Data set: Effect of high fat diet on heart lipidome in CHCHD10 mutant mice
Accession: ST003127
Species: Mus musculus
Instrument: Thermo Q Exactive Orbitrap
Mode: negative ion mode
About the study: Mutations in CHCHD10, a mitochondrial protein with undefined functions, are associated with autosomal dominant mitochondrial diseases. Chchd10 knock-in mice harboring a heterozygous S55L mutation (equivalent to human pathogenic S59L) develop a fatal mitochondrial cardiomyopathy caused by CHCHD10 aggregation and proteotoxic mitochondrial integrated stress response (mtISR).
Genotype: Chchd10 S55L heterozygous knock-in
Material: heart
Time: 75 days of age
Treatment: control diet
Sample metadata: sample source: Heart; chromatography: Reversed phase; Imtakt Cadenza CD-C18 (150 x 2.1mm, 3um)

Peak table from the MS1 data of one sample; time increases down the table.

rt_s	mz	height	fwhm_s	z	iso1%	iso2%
949	961.5498	9.8e4	9	-	-	-
949	971.4798	9.2e4	9	1	67	-
949	426.3407	7.9e4	14	-	-	-
949	766.5034	6.9e4	7	-	-	-
949	978.5026	6.5e4	7	-	-	-
949	225.0401	6.0e4	8	-	-	-
949	1289.7343	5.9e4	5	-	-	-
949	602.8912	5.5e4	20	1	47	-
950	946.5699	1.0e5	10	-	-	-
950	1555.0936	6.8e4	10	-	-	-
950	821.4702	6.2e4	12	-	-	-
950	1006.5338	5.9e4	6	-	-	-
950	806.5351	4.5e4	6	-	-	-
951	870.5586	2.7e5	13	-	-	-
951	1012.5512	1.0e5	7	-	-	-
951	1582.1010	6.2e4	5	-	-	-
951	768.5412	5.2e4	13	-	-	-
952	804.4808	1.8e5	8	1	49	-
952	988.5451	1.4e5	9	-	-	-
952	778.5691	1.3e5	9	1	70	-
952	1273.7391	9.7e4	8	1	95	-
952	810.5655	6.3e4	9	1	68	-
952	340.2025	5.2e4	7	-	-	-
952	798.5366	5.0e4	6	-	-	-
952	608.2461	4.9e4	8	-	-	-
953	788.5474	3.2e5	14	-	-	-
953	1559.1003	1.4e5	8	1	86	79
953	221.1543	8.6e4	8	-	-	-
953	1054.5218	7.2e4	6	-	-	-
953	1066.4852	6.1e4	3	-	-	-
953	299.2587	5.7e4	28	-	-	-
954	869.5571	5.8e5	19	-	-	-
954	935.5339	3.9e5	22	1	61	27
954	908.5188	2.3e5	16	-	-	-
954	1579.0919	1.6e5	9	1	91	-
954	236.1049	1.2e5	28	-	-	-
954	749.5242	1.0e5	12	-	-	-
954	619.4343	7.4e4	8	-	-	-
955	986.5348	4.4e5	23	1	63	-
955	810.5272	2.5e5	23	1	63	-
